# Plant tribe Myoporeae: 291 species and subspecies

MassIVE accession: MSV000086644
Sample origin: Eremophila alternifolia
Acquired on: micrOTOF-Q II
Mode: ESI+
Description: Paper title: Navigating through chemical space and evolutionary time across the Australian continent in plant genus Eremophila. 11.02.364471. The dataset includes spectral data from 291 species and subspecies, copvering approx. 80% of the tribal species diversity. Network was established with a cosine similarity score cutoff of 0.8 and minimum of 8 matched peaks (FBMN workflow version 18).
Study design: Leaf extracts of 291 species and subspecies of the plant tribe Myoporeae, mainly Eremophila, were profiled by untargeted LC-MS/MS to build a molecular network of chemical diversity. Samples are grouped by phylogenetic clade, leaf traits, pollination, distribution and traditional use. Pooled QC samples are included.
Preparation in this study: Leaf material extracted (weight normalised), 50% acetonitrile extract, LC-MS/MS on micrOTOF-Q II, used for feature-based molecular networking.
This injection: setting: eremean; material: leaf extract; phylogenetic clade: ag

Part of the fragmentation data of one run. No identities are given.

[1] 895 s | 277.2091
productMz: [67.0543, 77.0402, 79.0535, 81.0698, 91.0541, 93.0695, 95.0861, 107.0854, 121.1011, 135.1195]
height: [27.8, 23.0, 78.8, 28.2, 33.2, 100.0, 33.3, 38.2, 36.9, 14.4]

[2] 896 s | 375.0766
productMz: [77.0389, 105.0347, 106.0378, 121.0246, 193.1589, 255.0642, 293.2147, 302.1799]
height: [7.4, 100.0, 16.4, 6.4, 5.2, 5.9, 5.5, 5.5]

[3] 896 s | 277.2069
productMz: [67.0542, 79.0550, 81.0708, 91.0549, 93.0704, 94.0739, 95.0827, 107.0860, 121.1004, 135.1209]
height: [19.7, 52.9, 13.0, 23.1, 100.0, 11.5, 17.1, 35.1, 33.4, 21.3]

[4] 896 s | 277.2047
productMz: [67.0529, 77.0370, 79.0537, 81.0701, 91.0545, 93.0696, 107.0863, 121.1020, 133.1007, 135.1175]
height: [17.5, 19.5, 95.2, 31.0, 26.0, 100.0, 44.8, 38.7, 17.6, 21.4]

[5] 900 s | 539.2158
productMz: [81.0690, 137.1338, 138.1352, 147.1181, 165.1278, 183.1400, 339.0915, 475.2115, 503.2133, 521.2164]
height: [21.6, 100.0, 9.7, 12.5, 28.2, 14.6, 14.7, 9.6, 9.6, 10.9]

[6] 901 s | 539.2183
productMz: [81.0705, 95.0871, 109.1032, 137.1332, 147.1173, 165.1308, 183.1347, 339.0847, 503.1982, 521.2203]
height: [20.5, 11.2, 12.1, 100.0, 19.3, 34.1, 28.0, 21.3, 17.0, 15.3]

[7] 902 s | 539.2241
productMz: [81.0688, 95.0868, 137.1329, 138.1368, 147.1178, 165.1272, 183.1380, 339.0873, 503.2074, 521.2192]
height: [22.0, 9.3, 100.0, 10.8, 12.4, 41.4, 19.3, 13.4, 17.4, 12.9]

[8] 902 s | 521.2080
productMz: [81.0714, 85.0645, 107.0825, 137.1332, 138.1381, 165.1276, 339.0881, 365.0729, 401.1405, 419.1562]
height: [40.4, 12.4, 17.2, 100.0, 13.8, 35.2, 11.3, 16.5, 10.9, 11.2]

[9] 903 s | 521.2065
productMz: [81.0690, 107.0820, 137.1326, 138.1380, 147.1163, 165.1282, 183.1366, 321.0712, 365.0710, 503.2112]
height: [23.2, 11.7, 100.0, 13.1, 15.3, 26.4, 10.7, 9.6, 16.1, 15.8]

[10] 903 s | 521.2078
productMz: [81.0706, 85.0644, 95.0845, 137.1328, 138.1360, 147.1172, 165.1270, 365.0648, 503.2122, 521.2150]
height: [30.3, 15.8, 16.1, 100.0, 19.4, 17.9, 32.7, 23.8, 15.7, 15.7]

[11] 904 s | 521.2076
productMz: [81.0694, 85.0669, 137.1332, 165.1263, 339.0885, 365.0685, 401.1465, 419.1546, 485.1951, 503.2158]
height: [25.7, 13.0, 100.0, 22.8, 12.5, 16.8, 11.3, 14.3, 12.1, 21.0]

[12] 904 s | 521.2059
productMz: [81.0699, 109.1030, 137.1327, 138.1339, 165.1264, 365.0694, 401.1335, 419.1506, 503.2096, 503.2734]
height: [25.2, 14.2, 100.0, 25.5, 27.5, 14.2, 13.5, 18.4, 20.8, 13.9]

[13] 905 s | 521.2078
productMz: [81.0693, 85.0648, 137.1319, 147.1193, 165.1293, 183.1367, 339.0906, 365.0734, 419.1521, 503.2190]
height: [28.2, 15.0, 100.0, 15.2, 25.2, 11.7, 14.8, 15.0, 19.7, 12.7]

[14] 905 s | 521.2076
productMz: [81.0702, 137.1327, 147.1167, 165.1286, 183.1389, 184.0732, 337.0825, 365.0668, 419.1553, 503.2038]
height: [36.9, 100.0, 16.1, 25.0, 14.1, 15.7, 15.1, 19.6, 12.9, 21.1]

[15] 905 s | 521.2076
productMz: [81.0704, 95.0829, 137.1325, 138.1365, 147.1159, 165.1253, 184.0722, 365.0617, 419.1553, 503.2113]
height: [31.4, 20.0, 100.0, 17.9, 17.7, 32.1, 15.0, 14.6, 17.8, 22.4]

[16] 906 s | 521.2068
productMz: [81.0723, 137.1330, 138.1359, 165.1290, 183.1358, 337.0956, 339.0801, 365.0636, 419.1489, 503.2014]
height: [24.3, 100.0, 10.1, 30.7, 9.5, 12.5, 9.4, 11.6, 10.8, 15.4]

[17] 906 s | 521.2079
productMz: [81.0694, 95.0845, 137.1327, 147.1111, 165.1318, 184.0734, 339.0937, 365.0628, 419.1472, 503.2100]
height: [18.9, 13.4, 100.0, 9.2, 24.4, 13.0, 11.9, 12.9, 10.5, 13.6]

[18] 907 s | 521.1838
productMz: [81.0724, 83.0487, 95.0939, 109.0994, 137.1330, 165.1265, 184.0724, 339.0817, 365.0588, 503.2152]
height: [21.4, 14.8, 13.9, 11.9, 100.0, 25.9, 14.5, 12.6, 11.3, 17.5]

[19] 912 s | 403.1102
productMz: [77.0385, 103.0546, 105.0356, 131.0488, 132.0519, 133.0746, 227.0629, 387.1548]
height: [5.2, 13.8, 10.4, 100.0, 8.2, 2.4, 2.3, 3.9]

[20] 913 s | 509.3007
productMz: [81.0695, 83.0489, 85.0639, 109.0994, 137.1329, 165.1269, 183.1367, 427.2810, 445.2938, 455.2967]
height: [35.8, 11.9, 17.4, 16.0, 100.0, 40.7, 13.9, 14.4, 14.7, 14.7]

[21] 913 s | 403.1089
productMz: [103.0570, 105.0352, 131.0496, 132.0554, 387.1915]
height: [12.8, 10.1, 100.0, 12.0, 3.1]

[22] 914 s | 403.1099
productMz: [77.0391, 103.0542, 104.0578, 105.0337, 131.0497, 132.0528, 219.0164, 387.1640]
height: [4.0, 14.0, 2.0, 20.7, 100.0, 9.3, 2.1, 2.5]

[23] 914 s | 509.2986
productMz: [81.0690, 85.0649, 137.1314, 138.1345, 147.1145, 165.1297, 183.1387, 427.2891, 455.2722, 473.2974]
height: [29.0, 17.8, 100.0, 14.5, 16.2, 48.9, 14.0, 9.5, 11.1, 14.2]

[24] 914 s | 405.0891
productMz: [77.0390, 103.0559, 104.0581, 105.0338, 106.0352, 131.0480, 132.0540, 133.0540, 209.7610, 387.1511]
height: [6.9, 7.9, 3.0, 100.0, 7.5, 87.8, 27.4, 3.3, 3.0, 10.7]

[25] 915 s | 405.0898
productMz: [77.0392, 95.0475, 103.0539, 105.0335, 106.0383, 131.0490, 132.0558]
height: [5.9, 2.4, 4.6, 100.0, 4.3, 38.9, 8.4]

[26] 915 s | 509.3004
productMz: [81.0704, 85.0629, 109.0998, 137.1307, 138.1389, 147.1161, 165.1267, 183.1420, 455.2795, 456.2706]
height: [19.3, 14.9, 10.3, 100.0, 12.0, 18.1, 50.1, 15.6, 11.1, 9.6]

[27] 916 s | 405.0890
productMz: [77.0382, 105.0335, 106.0380, 131.0484, 132.0513]
height: [5.6, 100.0, 6.9, 22.4, 5.8]

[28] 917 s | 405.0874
productMz: [77.0381, 105.0337, 106.0378, 131.0480, 132.0533]
height: [6.0, 100.0, 9.4, 17.5, 4.7]

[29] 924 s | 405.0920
productMz: [78.0385, 105.0336, 106.0376]
height: [3.2, 100.0, 6.0]

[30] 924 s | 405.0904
productMz: [77.0377, 105.0340, 106.0377, 405.0955]
height: [5.9, 100.0, 6.8, 99.0]

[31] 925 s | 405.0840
productMz: [77.0400, 86.0596, 95.0527, 105.0337, 106.0380, 131.0486, 320.7704]
height: [6.4, 3.3, 3.4, 100.0, 6.9, 4.8, 3.3]

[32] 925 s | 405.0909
productMz: [77.0408, 105.0337, 106.0349, 113.0551, 135.0360, 390.0841]
height: [9.9, 100.0, 13.0, 3.9, 4.9, 4.2]

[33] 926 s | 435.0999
productMz: [67.0668, 107.0499, 135.0451, 136.0491, 435.1008]
height: [2.1, 4.3, 100.0, 7.2, 34.9]

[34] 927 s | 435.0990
productMz: [105.0329, 135.0441, 136.0461]
height: [3.3, 100.0, 10.3]

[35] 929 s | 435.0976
productMz: [135.0455, 136.0499]
height: [100.0, 6.6]

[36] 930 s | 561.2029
productMz: [83.0498, 125.0613, 245.0078, 319.0595, 347.0516, 379.0812, 381.1378, 382.1340, 399.1436, 400.1512]
height: [85.8, 44.9, 76.5, 21.5, 22.6, 23.8, 65.9, 22.3, 100.0, 27.0]

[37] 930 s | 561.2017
productMz: [83.0493, 125.0621, 135.1168, 245.0081, 319.0609, 347.0513, 379.0827, 381.1365, 399.1490, 400.1549]
height: [90.8, 53.8, 20.1, 79.9, 17.1, 21.3, 16.3, 52.8, 100.0, 21.4]

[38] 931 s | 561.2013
productMz: [83.0494, 125.0602, 135.1160, 181.1210, 245.0085, 347.0536, 381.1346, 399.1436, 400.1523, 407.0746]
height: [66.0, 48.3, 16.7, 23.2, 58.7, 19.2, 48.9, 100.0, 19.0, 18.5]

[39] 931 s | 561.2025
productMz: [83.0494, 125.0605, 135.1178, 139.0748, 245.0091, 347.0483, 381.1339, 399.1449, 400.1515, 407.0836]
height: [89.5, 65.7, 21.0, 17.3, 57.9, 22.4, 63.5, 100.0, 25.7, 19.6]

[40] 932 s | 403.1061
productMz: [103.0539, 105.0348, 131.0487, 132.0502]
height: [10.2, 3.2, 100.0, 10.6]

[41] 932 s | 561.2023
productMz: [83.0488, 125.0610, 135.1163, 181.1244, 245.0068, 379.0827, 381.1307, 382.1373, 399.1426, 400.1457]
height: [80.7, 47.4, 13.9, 14.6, 62.1, 20.4, 60.3, 14.3, 100.0, 21.8]

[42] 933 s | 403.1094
productMz: [103.0546, 105.0365, 121.0273, 131.0498, 132.0526]
height: [11.1, 5.4, 2.1, 100.0, 12.9]

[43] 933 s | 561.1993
productMz: [83.0490, 125.0615, 135.1144, 181.1214, 245.0063, 319.0585, 379.0799, 381.1343, 399.1451, 400.1530]
height: [71.8, 33.4, 19.0, 22.8, 69.1, 14.5, 15.5, 43.5, 100.0, 27.5]

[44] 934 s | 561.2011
productMz: [83.0493, 125.0605, 135.1169, 181.1250, 245.0096, 347.0524, 381.1415, 382.1385, 399.1466, 400.1490]
height: [78.5, 55.3, 25.8, 25.4, 55.6, 18.5, 36.8, 15.9, 100.0, 28.5]

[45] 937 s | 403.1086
productMz: [103.0557, 131.0495, 132.0521]
height: [12.5, 100.0, 11.6]

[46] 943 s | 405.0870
productMz: [77.0394, 103.0550, 104.0583, 105.0347, 131.0489, 132.0526]
height: [2.1, 9.7, 2.5, 12.6, 100.0, 18.9]

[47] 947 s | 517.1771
productMz: [83.0490, 95.0865, 125.0594, 135.1165, 181.1252, 295.0600, 335.0503, 337.0745, 363.0494, 501.1935]
height: [52.1, 11.4, 100.0, 41.3, 14.4, 12.9, 27.4, 12.9, 37.7, 23.2]

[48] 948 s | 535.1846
productMz: [83.0498, 125.0583, 135.1168, 137.1317, 147.0451, 181.1216, 317.1425, 335.0550, 337.0669, 363.0539]
height: [36.5, 100.0, 35.4, 27.1, 43.4, 35.5, 17.8, 23.9, 13.8, 27.0]

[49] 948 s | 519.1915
productMz: [83.0492, 95.0863, 125.0600, 135.1175, 181.1217, 255.0647, 295.0605, 335.0504, 347.0514, 501.1939]
height: [49.8, 25.7, 100.0, 58.4, 26.6, 15.5, 14.6, 12.1, 13.7, 38.6]

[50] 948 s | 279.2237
productMz: [67.0537, 69.0701, 81.0693, 83.0849, 93.0721, 95.0865, 109.1016, 119.0846, 123.1205, 135.1199]
height: [67.6, 10.2, 100.0, 14.0, 11.7, 83.1, 12.7, 7.8, 12.0, 9.1]

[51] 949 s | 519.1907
productMz: [83.0489, 125.0600, 135.1164, 137.1314, 181.1209, 295.0628, 321.0826, 347.0519, 501.1897, 502.2013]
height: [39.3, 100.0, 47.6, 12.2, 25.7, 19.1, 14.7, 15.5, 21.9, 13.1]

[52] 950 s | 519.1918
productMz: [81.0703, 83.0491, 95.0857, 125.0594, 135.1156, 181.1230, 295.0648, 321.0754, 347.0590, 501.1924]
height: [12.3, 33.6, 13.1, 100.0, 40.4, 31.1, 14.2, 12.7, 14.5, 26.5]

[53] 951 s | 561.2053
productMz: [83.0492, 125.0595, 181.1189, 245.0103, 319.0681, 381.1354, 382.1351, 399.1473, 400.1484, 407.0848]
height: [82.2, 51.4, 19.9, 43.6, 22.7, 48.0, 22.6, 100.0, 27.8, 28.2]

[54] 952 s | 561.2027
productMz: [83.0494, 125.0594, 135.1190, 181.1217, 245.0091, 379.0793, 381.1379, 399.1442, 400.1502, 407.0788]
height: [100.0, 41.8, 15.9, 18.1, 65.3, 18.0, 43.4, 85.2, 20.7, 17.6]

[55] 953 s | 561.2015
productMz: [83.0495, 125.0602, 135.1165, 181.1247, 245.0093, 319.0609, 381.1338, 399.1458, 400.1516, 407.0807]
height: [73.7, 43.7, 29.6, 15.0, 68.1, 18.1, 39.4, 100.0, 28.4, 22.1]

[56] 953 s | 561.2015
productMz: [83.0489, 125.0603, 135.1154, 181.1234, 245.0085, 347.0513, 381.1360, 399.1453, 400.1487, 407.0742]
height: [100.0, 64.9, 33.9, 19.7, 79.8, 19.6, 58.0, 99.2, 26.3, 26.8]

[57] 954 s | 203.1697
productMz: [67.0551, 81.0688, 91.0555, 95.0861, 105.0699, 107.0854, 109.1005, 119.0838, 133.1015, 147.1188]
height: [19.0, 27.4, 36.3, 28.0, 100.0, 16.4, 19.0, 44.7, 31.3, 40.2]

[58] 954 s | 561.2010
productMz: [83.0484, 125.0606, 135.1182, 181.1232, 245.0076, 319.0588, 347.0540, 381.1316, 399.1429, 400.1511]
height: [92.0, 42.9, 20.6, 17.6, 66.7, 19.0, 17.8, 49.2, 100.0, 19.2]

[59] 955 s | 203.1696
productMz: [67.0540, 81.0703, 91.0537, 93.0700, 95.0852, 105.0705, 119.0853, 133.1012, 147.1172, 161.1334]
height: [24.2, 23.6, 44.2, 21.8, 34.2, 100.0, 50.2, 35.1, 54.8, 24.2]

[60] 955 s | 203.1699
productMz: [81.0697, 91.0543, 93.0697, 95.0855, 105.0700, 107.0857, 109.1021, 119.0854, 133.1006, 147.1157]
height: [26.5, 54.0, 20.0, 24.5, 100.0, 23.8, 27.6, 62.1, 40.5, 64.1]

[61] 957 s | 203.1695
productMz: [79.0540, 81.0707, 91.0544, 93.0709, 95.0861, 105.0700, 119.0855, 133.1020, 147.1172, 161.1308]
height: [16.6, 25.2, 37.0, 21.9, 27.2, 100.0, 48.7, 38.7, 46.1, 16.6]

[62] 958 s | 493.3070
productMz: [81.0700, 85.0624, 109.0980, 137.1338, 138.1363, 165.1267, 183.1378, 184.0743, 457.3045, 458.3043]
height: [19.8, 8.0, 11.2, 100.0, 10.2, 31.7, 14.8, 11.5, 23.6, 8.1]

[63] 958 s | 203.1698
productMz: [67.0538, 81.0693, 91.0543, 93.0703, 95.0861, 105.0702, 109.1019, 119.0858, 133.1010, 147.1175]
height: [19.5, 29.0, 38.5, 22.0, 24.1, 100.0, 16.2, 47.1, 34.3, 50.6]

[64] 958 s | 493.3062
productMz: [81.0701, 95.0845, 137.1332, 138.1354, 165.1285, 183.1374, 184.0758, 275.1690, 457.3001, 458.3042]
height: [16.1, 10.0, 100.0, 10.8, 39.2, 12.8, 13.2, 13.7, 14.2, 12.3]

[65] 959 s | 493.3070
productMz: [81.0682, 95.0845, 137.1332, 138.1386, 147.1132, 165.1274, 183.1398, 184.0757, 275.1640, 457.3006]
height: [22.6, 19.7, 100.0, 10.3, 12.0, 54.5, 17.7, 13.3, 13.0, 12.0]

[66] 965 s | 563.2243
productMz: [83.0484, 137.1349, 181.1166, 219.0362, 320.1238, 347.0535, 383.1588, 399.2547, 401.1593, 402.1665]
height: [16.6, 35.9, 8.1, 9.6, 6.7, 8.8, 9.3, 6.7, 100.0, 36.7]

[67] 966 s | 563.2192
productMz: [81.0699, 83.0484, 107.0828, 125.0572, 137.1334, 165.1282, 183.1357, 383.1486, 401.1614, 402.1670]
height: [5.6, 7.6, 5.9, 6.3, 24.0, 6.5, 5.5, 11.8, 100.0, 23.2]

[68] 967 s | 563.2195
productMz: [81.0684, 125.0595, 137.1322, 165.1266, 183.1418, 299.0905, 321.0744, 383.1523, 401.1583, 402.1630]
height: [8.3, 4.6, 24.4, 9.5, 5.0, 7.2, 5.0, 7.9, 100.0, 22.1]

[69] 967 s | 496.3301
productMz: [81.0691, 83.0467, 86.0959, 104.1082, 137.1371, 184.0734, 185.0762, 236.1472, 258.1074, 478.3428]
height: [5.7, 7.6, 7.1, 71.8, 6.9, 100.0, 5.2, 4.5, 6.1, 6.1]

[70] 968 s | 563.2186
productMz: [81.0695, 83.0477, 137.1326, 165.1282, 219.0305, 299.0980, 383.1543, 401.1610, 402.1624, 503.2142]
height: [9.1, 5.7, 24.4, 6.7, 4.8, 5.1, 12.5, 100.0, 28.9, 5.6]

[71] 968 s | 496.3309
productMz: [86.0965, 104.1071, 105.1105, 137.1328, 184.0733, 185.1027, 247.1147, 258.1093, 478.3418]
height: [12.6, 68.0, 7.2, 7.8, 100.0, 3.3, 3.0, 4.0, 6.4]

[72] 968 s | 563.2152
productMz: [81.0676, 83.0504, 137.1336, 147.1160, 165.1290, 299.0919, 383.1534, 401.1602, 402.1656, 503.2013]
height: [4.7, 4.3, 32.6, 4.2, 7.1, 4.5, 9.8, 100.0, 28.5, 4.6]

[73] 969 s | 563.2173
productMz: [81.0675, 83.0492, 125.0585, 137.1311, 165.1286, 183.1378, 299.0965, 383.1545, 401.1613, 402.1642]
height: [4.6, 4.5, 5.5, 26.7, 6.8, 4.2, 5.4, 9.4, 100.0, 22.2]

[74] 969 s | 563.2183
productMz: [83.0490, 125.0589, 137.1328, 147.1150, 165.1278, 299.0917, 383.1526, 401.1591, 402.1637, 403.1652]
height: [7.4, 4.2, 26.1, 4.1, 9.4, 8.9, 8.1, 100.0, 24.8, 6.8]

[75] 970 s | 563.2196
productMz: [81.0709, 83.0490, 137.1329, 147.1176, 165.1301, 245.0058, 299.0970, 383.1507, 401.1596, 402.1595]
height: [5.3, 7.4, 20.4, 4.0, 8.3, 4.0, 4.6, 8.2, 100.0, 27.1]

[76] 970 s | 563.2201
productMz: [81.0680, 83.0497, 137.1326, 165.1280, 183.1339, 299.0971, 383.1442, 401.1608, 402.1649, 503.1978]
height: [5.5, 11.6, 29.7, 7.3, 4.9, 5.4, 12.0, 100.0, 28.7, 4.8]

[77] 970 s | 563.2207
productMz: [81.0714, 83.0498, 125.0582, 137.1332, 165.1264, 299.0913, 347.0605, 383.1508, 401.1615, 402.1641]
height: [9.1, 10.5, 7.4, 27.1, 8.5, 7.7, 6.2, 6.2, 100.0, 26.8]

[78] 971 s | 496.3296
productMz: [86.0947, 104.1071, 105.1101, 137.1355, 184.0744, 185.0799, 313.2809, 478.3388, 479.3297, 496.3344]
height: [8.9, 75.6, 4.6, 5.2, 100.0, 8.8, 3.3, 6.1, 2.9, 42.3]

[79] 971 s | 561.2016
productMz: [81.0691, 83.0488, 125.0619, 137.1333, 181.1191, 319.0617, 347.0570, 365.0638, 401.1609, 402.1586]
height: [9.6, 39.9, 12.9, 24.7, 9.2, 10.7, 9.6, 9.3, 100.0, 11.7]

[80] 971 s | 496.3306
productMz: [86.0952, 104.1068, 105.1088, 137.1293, 184.0747, 185.0760, 258.1226, 313.2866, 478.3266, 479.3119]
height: [6.9, 71.4, 3.9, 5.2, 100.0, 6.3, 3.4, 5.4, 8.4, 3.7]

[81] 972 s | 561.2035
productMz: [83.0492, 125.0585, 135.1181, 137.1317, 319.0616, 347.0520, 365.0685, 379.0825, 401.1599, 407.0736]
height: [76.4, 31.2, 13.3, 24.6, 18.1, 12.2, 14.1, 11.8, 100.0, 19.5]

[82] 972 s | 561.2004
productMz: [83.0490, 125.0587, 135.1153, 137.1329, 181.1237, 319.0685, 347.0537, 365.0638, 401.1614, 407.0745]
height: [87.4, 50.9, 17.3, 21.7, 15.6, 17.2, 19.7, 18.9, 100.0, 17.9]

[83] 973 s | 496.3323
productMz: [86.0973, 104.1072, 105.1096, 137.1305, 184.0738, 185.0779, 258.1141, 313.2836, 478.3333, 496.3387]
height: [5.6, 75.8, 2.9, 2.6, 100.0, 3.4, 3.0, 4.6, 4.9, 35.6]

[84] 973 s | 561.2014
productMz: [83.0499, 125.0600, 135.1157, 137.1332, 163.1086, 319.0621, 347.0540, 365.0648, 401.1603, 407.0767]
height: [94.8, 57.6, 28.1, 28.9, 19.1, 40.9, 22.3, 27.3, 100.0, 26.9]

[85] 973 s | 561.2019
productMz: [83.0487, 125.0599, 135.1178, 163.1137, 319.0587, 347.0600, 365.0659, 379.0796, 401.1586, 407.0768]
height: [100.0, 44.8, 16.1, 19.3, 27.3, 18.8, 19.4, 14.5, 62.8, 23.8]

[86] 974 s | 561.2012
productMz: [83.0490, 125.0602, 135.1178, 137.1331, 181.1216, 319.0646, 347.0584, 365.0641, 401.1583, 407.0786]
height: [100.0, 53.1, 26.0, 21.4, 17.2, 29.1, 15.1, 25.8, 58.3, 18.9]

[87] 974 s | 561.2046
productMz: [83.0499, 125.0602, 135.1176, 181.1238, 319.0597, 347.0569, 365.0709, 379.0800, 401.1624, 407.0767]
height: [100.0, 61.3, 26.0, 23.4, 36.0, 18.7, 18.1, 17.6, 52.9, 26.4]

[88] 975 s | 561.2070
productMz: [83.0490, 125.0608, 135.1202, 137.1326, 181.1231, 319.0639, 347.0551, 365.0631, 401.1581, 407.0695]
height: [100.0, 35.1, 20.6, 14.4, 13.3, 22.1, 24.3, 21.5, 32.7, 23.6]

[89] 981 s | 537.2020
productMz: [81.0704, 95.0846, 137.1338, 165.1296, 183.1346, 311.0539, 312.0667, 337.0713, 519.1987, 520.1992]
height: [14.6, 11.5, 100.0, 37.5, 19.4, 18.0, 11.9, 30.1, 12.9, 11.1]

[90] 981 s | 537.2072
productMz: [81.0712, 137.1320, 147.1174, 165.1284, 183.1336, 311.0521, 319.1504, 337.0700, 501.1784, 519.2098]
height: [23.8, 100.0, 22.8, 31.5, 22.6, 32.0, 14.5, 42.6, 20.3, 19.6]

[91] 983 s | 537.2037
productMz: [81.0702, 137.1325, 138.1350, 147.1164, 165.1272, 183.1380, 311.0563, 319.1560, 337.0774, 519.2138]
height: [20.9, 100.0, 14.7, 13.6, 28.0, 14.1, 24.3, 11.7, 19.1, 17.2]

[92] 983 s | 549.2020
productMz: [83.0491, 125.0590, 135.1172, 137.1295, 181.1241, 325.0733, 351.0886, 377.0646, 513.1801, 531.2043]
height: [41.5, 100.0, 51.5, 30.6, 44.0, 17.7, 15.9, 21.5, 15.8, 40.6]

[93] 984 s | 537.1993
productMz: [81.0705, 137.1321, 138.1369, 165.1278, 183.1385, 311.0553, 319.1586, 337.0714, 501.1918, 519.2007]
height: [22.9, 100.0, 14.1, 23.8, 21.4, 37.9, 19.3, 24.7, 12.5, 22.3]

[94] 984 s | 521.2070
productMz: [81.0688, 137.1322, 165.1275, 255.0647, 295.0598, 321.0752, 339.0862, 401.1644, 503.2078, 504.2176]
height: [22.6, 100.0, 20.1, 39.3, 49.7, 38.2, 16.5, 23.2, 50.3, 19.9]

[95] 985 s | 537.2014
productMz: [81.0711, 125.0580, 137.1326, 147.1155, 165.1270, 183.1389, 311.0558, 337.0688, 501.1886, 519.2035]
height: [10.9, 9.6, 100.0, 10.1, 27.0, 20.6, 23.7, 19.3, 10.6, 15.8]

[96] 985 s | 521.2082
productMz: [81.0695, 137.1327, 165.1281, 255.0692, 295.0613, 321.0799, 339.0871, 401.1608, 503.2064, 504.2154]
height: [22.7, 100.0, 22.6, 32.4, 54.4, 37.3, 19.6, 19.0, 70.4, 23.3]

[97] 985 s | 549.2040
productMz: [83.0485, 125.0607, 135.1170, 137.1318, 163.1113, 181.1222, 325.0714, 351.0864, 377.0670, 531.2052]
height: [34.6, 100.0, 31.3, 18.2, 21.3, 52.4, 18.7, 19.2, 20.6, 25.1]

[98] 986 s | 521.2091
productMz: [81.0717, 125.0606, 137.1315, 165.1292, 255.0699, 295.0611, 321.0769, 401.1570, 503.2087, 504.1975]
height: [28.5, 18.5, 100.0, 31.7, 40.6, 72.3, 45.5, 21.6, 50.5, 18.2]

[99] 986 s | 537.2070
productMz: [81.0697, 125.0603, 135.1157, 137.1329, 147.1172, 165.1291, 183.1407, 311.0589, 337.0692, 519.2024]
height: [29.0, 35.9, 21.1, 100.0, 16.2, 27.2, 16.0, 31.9, 27.8, 29.2]

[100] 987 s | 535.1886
productMz: [83.0493, 95.0860, 125.0598, 135.1169, 137.1327, 163.1129, 165.1272, 181.1243, 311.0558, 337.0668]
height: [39.1, 28.7, 100.0, 43.0, 92.2, 36.5, 27.2, 35.3, 32.0, 34.5]

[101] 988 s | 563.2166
productMz: [81.0696, 83.0486, 125.0596, 137.1326, 299.0862, 321.0774, 347.0524, 383.1514, 401.1592, 402.1615]
height: [8.4, 19.3, 7.6, 27.8, 8.4, 7.3, 5.8, 13.1, 100.0, 28.8]

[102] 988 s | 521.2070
productMz: [81.0694, 125.0615, 137.1330, 165.1284, 255.0693, 295.0589, 296.0657, 321.0749, 339.0879, 503.2066]
height: [38.7, 49.4, 100.0, 40.8, 38.6, 93.6, 24.3, 65.1, 23.8, 66.6]

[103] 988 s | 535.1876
productMz: [81.0691, 83.0497, 125.0596, 135.1176, 137.1332, 163.1093, 165.1252, 181.1233, 311.0566, 337.0702]
height: [35.0, 39.0, 100.0, 40.4, 55.0, 28.7, 24.5, 39.1, 22.6, 22.3]

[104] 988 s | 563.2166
productMz: [81.0690, 83.0489, 125.0585, 137.1319, 165.1290, 299.0938, 365.0662, 383.1496, 401.1613, 402.1632]
height: [10.6, 18.3, 7.2, 32.2, 14.7, 7.3, 7.9, 10.7, 100.0, 21.9]

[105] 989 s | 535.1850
productMz: [81.0709, 83.0479, 125.0602, 135.1152, 137.1329, 163.1128, 165.1285, 181.1227, 337.0706, 517.1866]
height: [13.6, 36.4, 100.0, 33.0, 28.1, 31.8, 13.5, 24.9, 13.3, 16.8]

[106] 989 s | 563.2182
productMz: [83.0498, 125.0601, 135.1165, 137.1315, 165.1282, 319.0601, 321.0780, 383.1524, 401.1586, 402.1626]
height: [16.2, 7.7, 5.4, 26.8, 8.9, 6.8, 5.0, 5.9, 100.0, 23.0]

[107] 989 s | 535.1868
productMz: [83.0498, 95.0862, 125.0594, 135.1170, 137.1338, 163.1123, 165.1288, 181.1239, 363.0433, 517.1860]
height: [50.5, 22.4, 100.0, 61.9, 37.2, 39.4, 26.3, 38.8, 25.4, 22.4]

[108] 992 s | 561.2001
productMz: [83.0499, 125.0597, 135.1172, 137.1328, 181.1228, 319.0644, 347.0573, 401.1601, 402.1640, 407.0788]
height: [61.5, 35.4, 15.8, 30.0, 12.8, 16.4, 16.9, 100.0, 14.9, 18.8]

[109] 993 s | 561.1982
productMz: [83.0495, 125.0601, 135.1153, 137.1323, 319.0672, 347.0503, 365.0702, 379.0818, 401.1606, 407.0809]
height: [82.0, 27.7, 14.2, 25.9, 23.9, 19.3, 14.6, 15.7, 100.0, 16.0]

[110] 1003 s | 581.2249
productMz: [81.0694, 137.1329, 147.1182, 165.1290, 183.1378, 321.0684, 381.0995, 401.1499, 545.2155, 563.2322]
height: [17.8, 100.0, 13.9, 51.0, 21.4, 10.6, 15.7, 10.4, 12.4, 17.6]

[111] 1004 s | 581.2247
productMz: [81.0694, 107.0825, 137.1325, 138.1352, 147.1222, 165.1277, 183.1362, 381.0956, 545.2173, 563.2193]
height: [12.7, 8.4, 100.0, 10.0, 11.6, 46.5, 19.4, 15.7, 14.4, 15.9]

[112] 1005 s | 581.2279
productMz: [81.0699, 95.0852, 109.1016, 137.1326, 147.1166, 165.1266, 183.1369, 381.0981, 545.2163, 563.2245]
height: [11.3, 9.6, 9.0, 100.0, 13.4, 41.3, 20.4, 12.7, 7.8, 13.4]

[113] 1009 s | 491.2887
productMz: [83.0462, 117.0366, 125.0905, 125.1655, 137.1312, 145.0286, 177.0554, 178.0562]
height: [2.2, 3.0, 2.4, 2.5, 2.6, 10.8, 100.0, 13.2]

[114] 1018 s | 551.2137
productMz: [81.0682, 137.1322, 147.1169, 165.1269, 285.0767, 325.0687, 351.0841, 369.1017, 533.2238, 534.2246]
height: [28.5, 68.8, 13.8, 21.8, 25.1, 100.0, 39.3, 13.6, 41.7, 14.5]

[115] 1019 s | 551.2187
productMz: [137.1323, 165.1266, 285.0729, 325.0730, 326.0757, 351.0882, 369.1005, 515.2086, 533.2191, 534.2128]
height: [100.0, 29.2, 26.3, 68.5, 11.7, 43.2, 14.9, 15.2, 45.8, 18.5]

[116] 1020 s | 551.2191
productMz: [81.0697, 137.1321, 165.1290, 285.0784, 325.0724, 351.0902, 369.0972, 505.2153, 533.2137, 534.2215]
height: [28.9, 100.0, 34.4, 45.1, 91.2, 71.2, 21.9, 24.1, 81.3, 17.8]

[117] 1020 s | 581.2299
productMz: [81.0677, 137.1310, 147.1202, 165.1293, 183.1396, 355.0819, 381.1028, 535.2305, 545.2337, 563.2270]
height: [33.1, 100.0, 9.8, 48.4, 16.1, 15.0, 21.2, 12.5, 10.3, 40.5]

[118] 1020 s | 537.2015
productMz: [81.0706, 95.0857, 107.0848, 137.1324, 138.1352, 147.1162, 165.1258, 183.1379, 337.0754, 519.1995]
height: [13.8, 9.1, 8.2, 100.0, 14.6, 9.9, 35.1, 14.5, 15.4, 24.6]
